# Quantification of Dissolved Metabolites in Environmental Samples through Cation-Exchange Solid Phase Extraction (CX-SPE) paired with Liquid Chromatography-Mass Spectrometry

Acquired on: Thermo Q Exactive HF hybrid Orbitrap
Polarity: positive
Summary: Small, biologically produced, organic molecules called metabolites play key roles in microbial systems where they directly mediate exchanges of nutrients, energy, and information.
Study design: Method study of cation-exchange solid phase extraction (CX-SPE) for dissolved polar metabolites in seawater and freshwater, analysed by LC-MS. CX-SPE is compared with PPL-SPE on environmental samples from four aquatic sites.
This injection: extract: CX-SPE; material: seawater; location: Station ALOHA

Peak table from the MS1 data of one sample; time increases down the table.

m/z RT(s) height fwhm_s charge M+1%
141.984 42 1.9e4 43 - -
64.017 43 7.7e4 92 - -
158.097 43 3.3e4 42 - -
91.042 43 1.7e4 13 - -
82.946 43 1.7e4 7 - -
209.013 44 3.0e4 73 - -
258.157 44 2.7e4 38 - -
166.086 44 2.1e4 9 - -
288.144 44 2.1e4 13 - -
115.095 44 2.1e4 14 - -
251.055 44 1.9e4 6 - -
406.057 44 1.8e4 23 - -
150.128 44 1.7e4 16 - -
127.075 44 1.7e4 10 - -
139.050 45 4.3e4 75 - -
149.117 45 2.5e4 47 - -
156.991 45 1.8e4 15 - -
93.035 46 2.8e4 65 - -
357.967 46 2.2e4 12 - -
109.102 47 3.0e4 71 - -
100.051 47 1.7e4 7 - -
148.087 48 4.6e4 81 - -
220.134 48 2.4e4 37 - -
134.071 49 2.7e4 55 - -
177.114 49 2.3e4 19 - -
315.218 49 2.0e4 27 - -
382.223 49 2.0e4 8 - -
433.256 49 1.8e4 8 - -
252.123 49 1.9e4 11 - -
302.306 50 3.5e4 73 - -
280.170 50 2.8e4 70 - -
123.081 50 2.6e4 75 - -
141.102 50 2.2e4 11 - -
261.160 50 2.1e4 24 - -
286.202 50 2.1e4 27 - -
318.301 50 2.0e4 28 - -
113.084 50 2.0e4 6 - -
294.134 50 1.9e4 15 - -
292.015 51 4.8e4 72 - -
403.234 51 2.1e4 11 - -
128.071 51 1.9e4 22 - -
255.207 51 1.8e4 9 - -
244.118 52 1.8e4 11 - -
231.134 53 9.3e4 84 - -
281.150 53 2.0e4 50 - -
355.935 54 3.7e4 70 - -
207.124 54 2.1e4 59 - -
167.118 54 1.9e4 23 - -
185.129 54 1.8e4 18 - -
422.202 54 1.8e4 8 - -
432.388 54 1.8e4 10 - -
458.025 55 2.6e4 50 - -
416.021 55 2.5e4 68 - -
96.058 55 2.3e4 65 - -
288.145 55 2.2e4 6 - -
82.946 55 2.1e4 8 - -
384.979 55 1.9e4 19 - -
167.045 55 1.7e4 13 - -
131.082 55 1.7e4 12 - -
353.936 56 8.6e4 81 - -
370.963 56 5.4e4 65 - -
61.062 56 2.4e4 21 - -
191.129 56 2.4e4 21 - -
392.192 56 2.2e4 9 - -
234.186 56 2.1e4 9 - -
139.018 56 2.0e4 7 - -
308.197 56 1.9e4 13 - -
228.215 56 1.8e4 10 - -
421.049 56 1.7e4 20 - -
186.222 57 3.7e4 78 - -
357.968 57 2.2e4 26 - -
344.228 57 1.8e4 8 - -
112.062 58 5.1e4 13 - -
134.097 58 5.0e4 24 - -
106.066 58 4.0e4 10 - -
353.207 58 3.6e4 66 - -
126.078 58 3.5e4 19 - -
120.056 58 3.2e4 22 - -
137.071 58 2.8e4 26 - -
150.113 58 2.6e4 47 - -
484.058 58 2.4e4 37 - -
194.129 58 2.2e4 30 - -
227.390 58 2.2e4 6 - -
259.148 58 1.9e4 8 - -
96.056 59 5.7e4 23 - -
229.118 59 3.8e4 74 - -
144.081 59 3.8e4 15 - -
140.986 59 3.7e4 78 - -
120.081 59 3.3e4 19 - -
391.190 59 3.0e4 53 - -
317.171 59 2.3e4 17 - -
140.144 59 2.2e4 22 - -
410.184 59 2.0e4 4 - -
65.027 60 5.0e4 81 - -
246.243 60 4.8e4 79 - -
107.071 60 2.6e4 19 - -
212.900 60 2.4e4 11 - -
156.102 60 2.0e4 29 - -
159.031 60 1.9e4 4 - -
145.986 60 1.9e4 11 - -
192.175 60 1.8e4 9 - -
182.118 61 2.5e4 12 - -
164.107 61 2.3e4 28 - -
163.087 61 2.1e4 7 - -
229.199 61 2.0e4 25 - -
156.991 61 1.9e4 15 - -
145.076 62 4.1e4 65 - -
162.103 62 2.8e4 75 - -
181.097 62 2.8e4 33 - -
210.185 63 2.0e4 9 - -
220.170 64 2.0e4 28 - -
163.123 64 1.8e4 8 - -
108.056 64 1.8e4 21 - -
140.071 64 1.7e4 23 - -
512.504 64 2.6e4 58 - -
121.076 64 2.3e4 20 - -
194.997 64 1.8e4 17 - -
613.246 65 3.3e4 71 - -
216.095 65 2.8e4 56 - -
126.078 65 2.7e4 14 - -
120.066 65 2.0e4 9 - -
216.124 65 1.9e4 18 - -
340.123 65 1.8e4 6 - -
105.045 66 1.2e5 9 - -
420.121 66 7.0e4 56 - -
447.161 66 3.9e4 52 - -
372.962 66 2.8e4 51 - -
247.166 66 2.6e4 54 - -
95.050 66 2.3e4 25 - -
161.096 66 2.2e4 36 - -
411.990 67 1.5e5 71 - -
425.179 67 3.9e4 70 - -
461.139 67 3.5e4 59 - -
189.114 67 3.4e4 77 - -
150.092 67 2.7e4 47 - -
226.122 67 2.4e4 57 - -
153.077 67 2.2e4 26 - -
421.234 67 2.1e4 9 - -
397.974 68 6.4e4 81 - -
656.254 68 5.4e4 44 - -
208.170 68 2.5e4 45 - -
540.536 68 2.3e4 26 - -
244.264 68 2.2e4 19 - -
319.055 68 2.2e4 39 - -
105.034 68 2.1e4 16 - -
170.118 68 2.1e4 9 - -
101.060 68 2.0e4 21 - -
100.051 68 1.9e4 11 - -
158.118 68 1.8e4 12 - -
136.112 68 1.8e4 19 - -
219.048 68 1.8e4 5 - -
209.129 68 1.7e4 17 - -
234.186 69 2.3e4 21 - -
152.071 69 1.9e4 16 - -
429.016 70 1.2e5 72 - -
456.028 70 5.4e4 68 - -
230.248 70 5.4e4 82 - -
371.327 70 2.9e4 9 - -
236.082 70 2.8e4 69 - -
474.145 70 2.3e4 37 - -
403.235 70 2.2e4 18 - -
169.097 70 2.2e4 29 - -
245.113 70 2.1e4 22 - -
141.102 70 2.0e4 21 - -
297.192 70 1.9e4 6 - -
103.087 71 1.6e5 4 - -
446.168 71 7.8e4 69 - -
227.373 71 2.0e4 7 - -
422.202 71 2.0e4 12 - -
139.018 71 1.9e4 16 - -
164.093 71 1.8e4 10 - -
132.056 71 1.8e4 9 - -
82.053 71 1.7e4 5 - -
88.022 72 2.2e4 22 - -
288.145 72 1.9e4 10 - -
339.621 73 8.2e4 45 - -
412.390 73 4.2e4 75 - -
475.298 73 2.7e4 51 - -
505.121 73 2.6e4 47 - -
259.148 73 1.9e4 7 - -
397.167 73 1.8e4 9 - -
61.062 74 2.2e4 18 - -
294.134 74 1.7e4 13 - -
135.102 75 2.1e4 12 - -
105.045 76 1.2e5 49 - -
212.900 76 3.0e4 14 - -
251.055 76 2.0e4 33 - -
151.033 76 1.9e4 24 - -
227.184 76 1.8e4 8 - -
431.014 77 5.1e4 63 - -
211.295 77 3.0e4 14 - -
369.135 77 2.3e4 10 - -
308.197 77 1.8e4 10 - -
225.123 77 1.7e4 8 - -
290.269 78 6.0e4 83 - -
110.080 78 2.4e4 31 - -
512.504 78 2.1e4 5 - -
277.155 78 2.0e4 17 - -
149.118 78 1.8e4 5 - -
218.212 78 1.8e4 6 - -
